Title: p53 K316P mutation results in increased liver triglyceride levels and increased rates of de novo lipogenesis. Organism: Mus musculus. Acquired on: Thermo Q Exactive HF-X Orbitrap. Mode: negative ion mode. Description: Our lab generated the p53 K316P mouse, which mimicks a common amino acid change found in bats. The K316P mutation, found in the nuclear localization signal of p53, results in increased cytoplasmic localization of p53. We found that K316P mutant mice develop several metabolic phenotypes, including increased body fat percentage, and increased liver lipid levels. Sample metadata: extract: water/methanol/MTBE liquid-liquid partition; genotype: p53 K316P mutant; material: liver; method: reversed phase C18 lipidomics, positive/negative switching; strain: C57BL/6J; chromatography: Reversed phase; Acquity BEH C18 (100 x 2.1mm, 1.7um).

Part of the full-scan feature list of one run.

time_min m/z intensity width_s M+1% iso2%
4.06 500.9985 7.5e4 8 - -
4.06 377.0048 6.2e4 7 - -
4.08 435.0239 9.6e4 40 - -
4.08 863.6096 9.1e4 28 - -
4.08 236.9958 8.9e4 10 - -
4.08 1566.9642 8.5e4 24 - -
4.08 314.9881 8.2e4 19 - -
4.08 491.0142 6.4e4 15 - -
4.08 436.9852 6.2e4 15 - -
4.10 436.2837 1.8e5 14 - -
4.10 268.9856 9.2e4 22 - -
4.10 334.9949 8.5e4 13 - -
4.10 461.0044 8.1e4 38 - -
4.10 537.0177 8.0e4 22 - -
4.10 218.9880 7.7e4 7 - -
4.11 512.9987 6.8e4 10 - -
4.11 295.2281 5.8e4 12 - -
4.13 1216.8297 1.9e5 8 - -
4.13 435.0074 7.8e4 6 - -
4.13 397.0104 7.6e4 9 - -
4.13 386.9885 7.6e4 10 - -
4.13 382.9953 6.8e4 13 - -
4.13 347.0132 6.3e4 12 - -
4.13 384.9915 5.6e4 16 - -
4.15 302.0307 1.3e5 42 - -
4.15 439.0013 8.2e4 16 - -
4.15 524.2996 5.8e4 10 - -
4.18 451.0012 7.6e4 10 - -
4.18 451.0193 6.0e4 8 - -
4.19 1466.9727 8.2e4 14 - -
4.19 318.9822 7.2e4 34 - -
4.24 438.2995 1.4e5 15 - -
4.24 1228.8312 8.9e4 20 - -
4.26 218.7357 1.3e5 22 - -
4.26 314.9878 7.4e4 19 - -
4.28 863.5261 2.4e5 11 - -
4.28 247.0000 8.2e4 9 - -
4.28 587.0151 7.1e4 11 - -
4.28 415.0008 6.3e4 9 - -
4.30 490.0718 1.0e5 6 - -
4.32 1246.8401 8.3e4 7 - -
4.32 473.1638 7.3e4 11 - -
4.32 396.9916 6.8e4 11 - -
4.32 430.9948 6.6e4 19 - -
4.32 479.0136 6.3e4 14 - -
4.34 327.2332 4.8e5 14 36 -
4.34 453.1063 1.2e5 13 - -
4.34 455.1036 1.1e5 11 - -
4.34 278.9868 8.8e4 26 - -
4.34 398.9884 8.1e4 18 - -
4.34 326.9886 6.2e4 16 - -
4.36 488.0755 7.7e4 14 - -
4.36 305.0031 7.6e4 9 - -
4.38 909.0384 9.1e4 10 - -
4.38 315.0072 8.3e4 20 - -
4.38 291.0070 7.5e4 18 - -
4.40 1185.8351 1.2e5 24 - -
4.40 437.0233 7.8e4 23 - -
4.40 428.9975 7.7e4 21 - -
4.42 431.0140 1.2e5 13 - -
4.42 408.9919 1.2e5 30 - -
4.42 490.9954 1.0e5 24 - -
4.42 770.0777 7.7e4 11 - -
4.42 415.0196 6.6e4 10 - -
4.42 480.3104 6.1e4 8 - -
4.45 391.0013 1.2e5 99 - -
4.45 497.0960 1.2e5 50 - -
4.45 323.0132 1.1e5 50 - -
4.45 417.0168 7.9e4 10 - -
4.45 361.0101 7.4e4 17 - -
4.45 419.0135 7.2e4 6 - -
4.45 410.9887 6.8e4 9 - -
4.47 322.9936 9.8e4 21 - -
4.47 392.9980 8.8e4 21 - -
4.47 374.9883 8.4e4 23 - -
4.47 443.0129 8.3e4 10 - -
4.47 232.9842 7.7e4 13 - -
4.47 492.1090 7.4e4 8 - -
4.47 531.0270 6.3e4 10 - -
4.49 862.6199 2.4e5 11 - -
4.49 389.0048 8.7e4 14 - -
4.49 413.0229 7.9e4 10 - -
4.49 329.0036 6.6e4 10 - -
4.51 418.9950 1.1e5 23 - -
4.51 332.9982 1.0e5 18 - -
4.51 416.9978 9.3e4 24 - -
4.51 469.0296 8.8e4 10 - -
4.51 481.0107 8.6e4 18 - -
4.51 246.9997 7.5e4 10 - -
4.51 327.0063 7.0e4 8 - -
4.53 452.9984 1.1e5 46 - -
4.53 394.9956 9.8e4 12 - -
4.53 320.9976 9.0e4 9 - -
4.53 465.0174 8.9e4 9 - -
4.53 281.0033 8.7e4 14 - -
4.53 439.0015 7.8e4 7 - -
4.53 268.9855 7.8e4 10 - -
4.56 204.9890 1.3e5 63 - -
4.56 467.0141 9.3e4 30 - -
4.56 370.9945 9.2e4 19 - -
4.56 236.9957 8.3e4 8 - -
4.56 432.9924 8.2e4 17 - -
4.56 283.0009 7.7e4 14 - -
4.58 429.1060 5.1e5 12 - -
4.58 381.0162 8.4e4 18 - -
4.60 304.9837 1.4e5 12 - -
4.60 248.9959 1.2e5 25 - -
4.60 363.0070 1.2e5 13 - -
4.63 398.2303 3.7e5 16 - -
4.63 431.1033 3.3e5 10 - -
4.63 627.4884 1.7e5 30 - -
4.63 650.0513 1.7e5 11 - -
4.63 655.5278 1.4e5 10 - -
4.63 368.9978 1.2e5 30 - -
4.63 405.0170 1.1e5 20 - -
4.63 379.0007 9.0e4 21 - -
4.65 473.2831 6.2e5 21 33 -
4.65 218.7391 1.4e5 38 - -
4.65 380.9976 1.3e5 21 - -
4.65 303.2005 1.2e5 11 - -
4.65 417.2115 1.2e5 13 - -
4.65 265.2263 1.1e5 7 - -
4.68 267.1441 7.1e5 19 - -
4.68 242.1762 3.8e5 14 - -
4.68 658.5275 2.1e5 10 - -
4.68 713.2862 2.0e5 13 - -
4.68 714.2919 1.9e5 17 - -
4.68 780.6037 1.8e5 27 - -
4.68 653.2646 1.7e5 13 - -
4.68 356.9977 1.3e5 26 - -
4.68 307.0002 1.1e5 30 - -
4.68 772.3248 1.1e5 13 - -
4.68 295.1848 1.0e5 17 - -
4.70 608.2665 5.9e5 14 30 -
4.70 736.2756 4.3e5 13 27 -
4.70 218.7449 3.8e5 19 - -
4.70 439.1351 3.7e5 12 - -
4.70 668.2883 3.5e5 14 44 -
4.70 449.1637 3.5e5 9 - -
4.70 862.5982 2.5e5 10 - -
4.70 653.5121 2.1e5 14 - -
4.70 395.1451 1.8e5 7 - -
4.70 508.1322 1.7e5 9 - -
4.70 440.9995 1.5e5 129 - -
4.70 265.0688 1.4e5 11 - -
4.70 643.4839 1.4e5 20 - -
4.70 302.0308 1.3e5 25 - -
4.72 441.2533 8.4e5 16 25 -
4.72 421.2271 7.5e5 17 24 -
4.72 636.3507 6.6e5 14 32 -
4.72 1615.0897 5.9e5 7 92 38
4.72 1159.7139 5.1e5 9 66 -
4.72 639.5328 4.5e5 10 56 -
4.72 1227.7010 3.7e5 9 56 -
4.72 509.2886 3.2e5 13 - -
4.72 558.3346 3.1e5 17 - -
4.72 323.1899 3.0e5 17 - -
4.72 704.3371 2.9e5 14 - -
4.72 365.2371 2.9e5 16 - -
4.72 629.5038 2.9e5 26 - -
4.72 804.2634 2.3e5 17 - -
4.72 1191.6505 2.1e5 7 - -
4.72 549.2156 2.1e5 13 - -
4.72 557.3367 1.8e5 13 - -
4.72 253.2174 1.7e5 10 - -
4.72 409.2631 1.6e5 17 - -
4.72 435.3593 1.5e5 7 - -
4.72 585.3522 1.3e5 13 - -
4.72 452.9980 1.3e5 23 - -
4.75 381.2323 9.3e5 16 27 -
4.75 329.2487 5.7e5 7 - -
4.75 425.2583 5.1e5 16 30 -
4.75 485.2796 4.9e5 16 40 -
4.75 279.1638 4.8e5 20 - -
4.75 469.2844 3.9e5 16 - -
4.75 365.1644 3.8e5 19 - -
4.75 594.3788 3.3e5 16 51 -
4.75 534.3574 3.1e5 14 - -
4.75 307.1951 3.1e5 16 - -
4.75 637.5169 2.6e5 14 - -
4.75 573.3320 2.5e5 14 - -
4.75 790.6331 2.5e5 12 - -
4.75 513.3106 2.4e5 11 - -
4.75 411.2426 2.1e5 17 - -
4.75 630.5081 2.1e5 11 - -
4.75 351.2212 2.1e5 19 - -
4.75 275.1688 1.7e5 9 - -
4.75 792.6478 1.7e5 13 - -
4.75 848.4714 1.5e5 14 - -
4.75 617.3578 1.5e5 9 - -
4.77 529.3057 3.2e5 17 - -
4.77 367.2164 2.8e5 10 - -
4.77 782.6170 2.3e5 23 - -
4.77 453.3041 1.6e5 13 - -
4.77 517.0111 1.2e5 10 - -
4.77 350.9886 1.0e5 67 - -
4.82 832.4775 9.6e5 17 46 16
4.82 487.0205 9.3e4 34 - -
4.84 473.0044 1.9e5 14 - -
4.84 581.2382 1.3e5 14 - -
4.84 392.9975 1.1e5 17 - -
4.84 579.2277 1.1e5 11 - -
4.84 1217.8328 1.0e5 44 - -
4.84 401.0047 9.8e4 7 - -
4.84 433.0102 9.6e4 17 - -
4.87 480.1512 2.3e5 10 - -
4.87 250.9362 1.5e5 34 - -
4.87 257.0046 1.1e5 29 - -
4.87 431.0134 8.6e4 12 - -
4.89 455.0140 1.4e5 49 - -
4.89 351.0072 6.6e4 7 - -
4.91 656.5234 2.2e5 14 - -
4.91 863.5490 2.0e5 11 - -
4.91 570.2064 1.9e5 10 - -
4.91 358.9947 1.5e5 52 - -
4.91 451.0013 1.2e5 50 - -
4.91 298.9937 1.1e5 15 - -
4.91 459.0268 9.4e4 14 - -
4.91 461.0045 8.3e4 6 - -
4.91 282.9816 8.1e4 17 - -
4.91 347.0128 7.4e4 17 - -
4.91 396.9921 7.3e4 7 - -
4.91 281.0040 5.1e4 13 - -
4.94 548.2987 5.6e5 13 24 -
4.94 580.2352 4.4e5 16 - -
4.94 322.9935 1.2e5 27 - -
4.94 519.0265 8.9e4 8 - -
4.94 631.5020 8.4e4 10 - -
4.94 523.0017 8.1e4 22 - -
4.94 437.0039 7.4e4 8 - -
4.96 279.2333 2.5e5 16 - -
4.96 460.3478 1.9e5 11 - -
4.96 538.2692 1.5e5 10 - -
4.96 418.9947 1.2e5 25 - -
4.96 1566.9656 9.7e4 10 - -
4.96 451.0197 9.4e4 12 - -
4.96 300.9914 9.0e4 15 - -
4.96 370.9946 8.6e4 31 - -
4.96 421.0112 7.8e4 28 - -
4.98 396.2186 5.8e5 14 - -
4.98 405.1063 3.3e5 14 31 56
4.98 442.0723 2.0e5 14 - -
4.98 440.0750 1.9e5 11 - -
4.98 862.5856 1.9e5 10 - -
4.98 463.0010 1.1e5 20 - -
4.98 454.9948 1.0e5 33 - -
4.98 442.9950 9.2e4 26 - -
4.98 250.9945 9.0e4 35 - -
5.01 506.3256 1.8e5 12 - -
5.01 630.3440 1.6e5 11 - -
5.01 1666.9583 1.1e5 32 - -
5.01 499.0206 1.0e5 20 - -
5.01 492.9913 9.7e4 24 - -
5.01 399.0071 9.5e4 18 - -
5.01 336.9912 8.2e4 17 - -
5.01 343.0001 6.5e4 16 - -
5.03 449.3754 2.3e5 21 - -
5.03 487.1950 2.2e5 12 - -
5.03 489.1917 1.4e5 14 - -
5.03 425.0037 8.3e4 12 - -
5.03 236.9958 7.8e4 28 - -
5.03 406.9948 6.9e4 15 - -
5.05 218.7482 1.2e5 7 - -
5.05 414.1656 1.2e5 11 - -
5.05 332.9980 1.2e5 21 - -
5.05 449.0046 1.1e5 18 - -
5.05 864.5269 1.1e5 11 - -
5.05 379.0008 1.0e5 17 - -
5.05 361.0099 8.7e4 27 - -
5.05 481.0104 8.4e4 15 - -
5.05 432.9918 8.3e4 30 - -
5.05 457.0103 8.3e4 16 - -
5.05 280.9840 8.1e4 22 - -
5.05 443.0133 7.7e4 22 - -
5.05 420.9914 7.2e4 5 - -
5.05 283.0009 6.8e4 19 - -
5.08 604.3447 1.5e5 10 - -
5.08 517.0112 8.1e4 9 - -
5.08 464.9980 8.0e4 8 - -
5.08 269.0033 6.7e4 10 - -
5.08 296.9969 6.2e4 19 - -
5.10 307.0004 9.6e4 28 - -
5.10 319.0006 9.1e4 10 - -
5.10 356.9978 9.1e4 11 - -
5.10 845.0736 7.4e4 22 - -
5.10 260.0208 7.1e4 11 - -
5.10 228.9463 6.2e4 12 - -
5.12 403.0009 8.0e4 12 - -
5.14 218.7430 1.4e5 15 - -
5.14 1799.1166 1.1e5 27 - -
5.14 1202.8415 1.1e5 49 - -
5.14 338.9880 7.2e4 6 - -
5.16 284.0203 1.2e5 19 - -
5.16 863.6104 1.0e5 38 - -
5.16 382.9952 9.4e4 29 - -
5.16 415.0013 9.3e4 15 - -
5.16 547.0017 8.5e4 7 - -
5.16 446.9888 8.5e4 9 - -
5.16 395.0135 5.4e4 12 - -
5.18 677.9829 1.2e5 23 - -
5.18 220.9841 8.8e4 16 - -
5.18 435.0073 8.7e4 7 - -
5.18 447.0074 7.0e4 8 - -
5.18 310.9936 6.6e4 18 - -
5.20 394.9950 8.6e4 20 - -
5.20 449.0235 7.9e4 9 - -
5.20 383.0139 7.3e4 17 - -
5.20 248.9959 6.7e4 32 - -
5.22 398.9885 1.0e5 35 - -
5.22 396.9913 9.4e4 22 - -
5.22 268.9855 8.7e4 49 - -
5.22 458.9893 6.7e4 12 - -
5.24 302.0308 9.9e4 63 - -
5.24 336.9911 9.1e4 22 - -
5.24 648.0462 8.7e4 11 - -
5.24 651.4968 8.2e4 14 - -
5.24 356.9979 7.9e4 16 - -
5.24 244.9844 7.2e4 18 - -
5.24 478.9950 6.9e4 19 - -
5.24 229.0719 6.8e4 9 - -
5.26 629.0387 1.1e5 41 - -
5.26 375.0067 8.8e4 22 - -
5.26 501.0368 7.1e4 17 - -
5.28 355.0004 1.0e5 13 - -
5.28 339.0071 8.8e4 13 - -
5.28 326.9883 7.8e4 12 - -
5.28 351.0079 7.6e4 11 - -
5.28 433.0103 7.4e4 9 - -
5.28 376.9856 7.2e4 34 - -
5.28 487.0020 7.1e4 8 - -
5.30 392.9975 9.6e4 18 - -
5.30 549.0176 8.9e4 14 - -
5.30 442.0194 8.8e4 16 - -
5.30 509.0243 8.5e4 13 - -
5.30 444.9926 7.9e4 7 - -
5.30 637.5176 7.0e4 11 - -
5.32 650.0514 1.7e5 113 - -
5.32 1228.8305 1.0e5 22 - -
5.32 507.0081 8.6e4 10 - -
5.32 347.0129 7.0e4 13 - -
5.34 863.5527 1.7e5 9 - -
5.34 235.9261 8.2e4 11 - -
5.34 246.9998 7.3e4 10 - -
5.34 427.0010 7.2e4 14 - -
5.36 258.0207 1.8e5 32 - -
5.36 435.0239 1.0e5 38 - -
5.36 340.9840 7.0e4 7 - -
5.38 218.7376 1.5e5 15 - -
5.38 494.3623 1.2e5 7 - -
5.38 358.9947 1.2e5 21 - -
5.38 466.9956 8.1e4 13 - -
5.38 320.9974 7.3e4 18 - -
5.38 218.9881 6.7e4 6 - -
5.38 427.0197 6.3e4 25 - -
5.40 582.3788 4.4e5 14 38 -
5.40 1199.8234 8.4e4 20 - -
5.42 522.3575 3.4e5 15 32 -
5.42 529.0113 9.8e4 28 - -
5.42 310.1780 8.6e4 9 - -
5.42 405.0166 7.5e4 9 - -
5.44 428.9984 8.2e4 14 - -
5.44 343.0003 7.5e4 17 - -
5.45 404.9971 6.7e4 7 - -
5.47 499.3649 1.1e5 15 - -
5.47 292.9842 9.4e4 12 - -
5.47 401.0036 9.0e4 35 - -
5.47 316.9842 8.3e4 44 - -
5.47 413.0045 5.9e4 10 - -
5.49 464.3154 2.3e5 9 - -
5.49 216.9891 1.0e5 46 - -
5.49 283.0010 7.8e4 13 - -
5.49 326.9885 6.7e4 7 - -
5.51 640.5164 1.8e5 31 - -
5.51 302.9876 9.5e4 33 - -
5.51 770.0777 8.8e4 17 - -
5.51 354.2045 6.9e4 7 - -
5.54 298.9936 1.2e5 55 - -
5.54 435.0074 7.0e4 28 - -
5.54 368.9793 5.4e4 13 - -
5.55 1466.9680 9.2e4 12 - -
5.55 569.0251 9.0e4 6 - -
5.57 863.5257 2.5e5 10 - -
5.57 477.3051 2.4e5 11 - -
5.57 218.7401 2.0e5 20 - -
5.57 641.5206 1.0e5 21 - -
5.57 447.0078 9.9e4 32 - -
5.57 487.0204 7.5e4 14 - -
5.57 276.9911 7.0e4 8 - -
5.57 218.9877 6.6e4 6 - -
5.59 863.5959 9.1e4 18 - -
5.59 509.3314 6.8e4 14 - -
5.61 418.9946 1.0e5 17 - -
5.61 314.9876 8.8e4 17 - -
5.61 537.0182 8.6e4 8 - -
5.61 219.8453 7.8e4 12 - -
5.63 523.0014 7.6e4 8 - -
5.63 431.0129 7.4e4 13 - -
5.63 340.9844 7.4e4 12 - -
5.65 466.3309 5.2e5 11 32 -
5.65 494.3260 1.3e5 5 - -
